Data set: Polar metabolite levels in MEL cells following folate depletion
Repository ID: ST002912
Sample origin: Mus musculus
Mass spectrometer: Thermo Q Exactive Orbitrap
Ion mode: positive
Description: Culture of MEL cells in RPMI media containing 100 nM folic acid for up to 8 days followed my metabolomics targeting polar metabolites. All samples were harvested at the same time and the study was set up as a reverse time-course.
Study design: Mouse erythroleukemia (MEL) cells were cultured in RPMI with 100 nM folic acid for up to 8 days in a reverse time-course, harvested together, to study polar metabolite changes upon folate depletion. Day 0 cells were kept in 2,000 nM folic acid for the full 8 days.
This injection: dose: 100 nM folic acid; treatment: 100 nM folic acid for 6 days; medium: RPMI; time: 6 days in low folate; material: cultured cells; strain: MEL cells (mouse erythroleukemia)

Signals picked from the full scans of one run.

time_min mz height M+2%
2.18 478.301 8.4e5 -
2.18 328.232 7.2e5 -
2.18 300.201 3.3e6 14
2.18 278.196 1.3e6 -
2.18 283.175 8.7e5 -
2.20 239.148 5.9e6 3
2.20 256.175 3.3e6 5
2.20 192.159 2.2e6 -
2.20 284.206 2.0e6 4
2.20 218.084 1.2e6 -
2.20 360.362 8.0e5 -
2.20 284.196 1.8e6 -
2.22 239.139 1.1e6 -
2.22 196.097 9.2e5 -
2.25 84.509 1.0e6 -
2.32 212.149 1.3e6 -
2.35 195.123 1.4e7 -
2.35 240.180 2.5e6 -
2.42 332.331 4.2e6 -
2.42 114.091 2.2e6 -
2.54 226.084 1.3e6 -
2.54 181.026 1.2e6 -
2.59 168.123 2.9e6 -
2.69 151.096 1.1e7 -
2.69 168.123 4.2e6 -
2.69 196.154 2.2e6 -
2.76 298.096 2.6e6 -
2.78 130.086 2.4e6 -
2.91 202.180 2.3e6 -
2.93 280.175 9.7e5 -
3.03 187.054 1.8e6 -
3.05 123.055 2.3e7 -
3.15 170.092 2.2e6 3
3.15 268.175 1.6e6 1
3.25 355.063 2.8e6 3
3.25 124.087 1.3e6 -
3.27 383.399 9.3e5 -
3.52 170.081 8.7e6 -
3.52 185.092 7.4e5 -
3.62 152.071 1.2e6 -
3.62 232.154 9.0e5 -
3.64 113.071 8.0e5 -
3.69 171.084 2.4e6 -
3.71 118.123 1.2e6 -
3.74 271.074 1.4e6 -
3.81 168.065 2.1e6 -
3.81 150.112 2.1e6 -
4.15 124.087 9.6e5 -
4.37 134.027 1.5e6 9
4.37 136.062 1.5e6 -
4.37 138.034 7.4e5 -
4.49 220.118 2.0e7 1
4.57 245.095 1.9e6 -
4.59 281.099 2.6e6 -
4.62 129.105 8.5e5 -
4.69 117.085 2.3e7 -
4.69 233.162 1.7e6 -
4.74 241.154 4.6e6 -
4.74 215.139 1.7e6 -
4.78 115.123 1.3e6 -
4.81 120.081 1.0e7 -
4.81 172.106 2.8e6 -
4.86 229.154 1.2e6 -
4.88 166.086 4.0e7 -
4.88 126.101 8.1e5 -
4.90 176.113 4.4e7 -
4.90 175.110 3.4e6 -
4.90 172.106 3.1e6 4
4.93 129.105 9.3e6 -
4.93 121.084 1.0e6 -
5.22 74.096 1.9e6 -
5.24 112.050 1.9e6 -
5.29 132.102 5.3e6 -
5.34 112.050 2.1e6 -
5.34 142.063 1.6e6 -
5.34 137.046 1.2e6 -
5.34 228.098 8.3e5 -
5.41 132.102 2.2e7 -
5.46 139.119 1.6e7 -
5.53 132.102 3.9e7 -
5.53 86.096 7.2e6 -
5.53 162.076 2.7e6 -
5.53 74.096 2.2e6 -
5.53 115.123 1.5e6 -
5.53 92.110 1.3e6 -
5.56 139.119 2.2e7 -
5.56 138.116 9.0e5 -
5.63 259.103 1.3e6 -
5.75 130.050 9.1e5 -
5.80 162.076 2.3e7 -
5.80 204.123 1.8e6 -
5.85 112.050 5.8e6 -
5.85 115.123 1.4e6 -
5.94 162.076 5.9e7 1
5.94 139.119 1.9e7 -
5.94 127.061 1.4e7 -
5.94 112.051 7.4e6 -
5.94 223.094 2.5e6 -
5.94 130.159 2.3e6 -
5.94 145.050 1.6e6 -
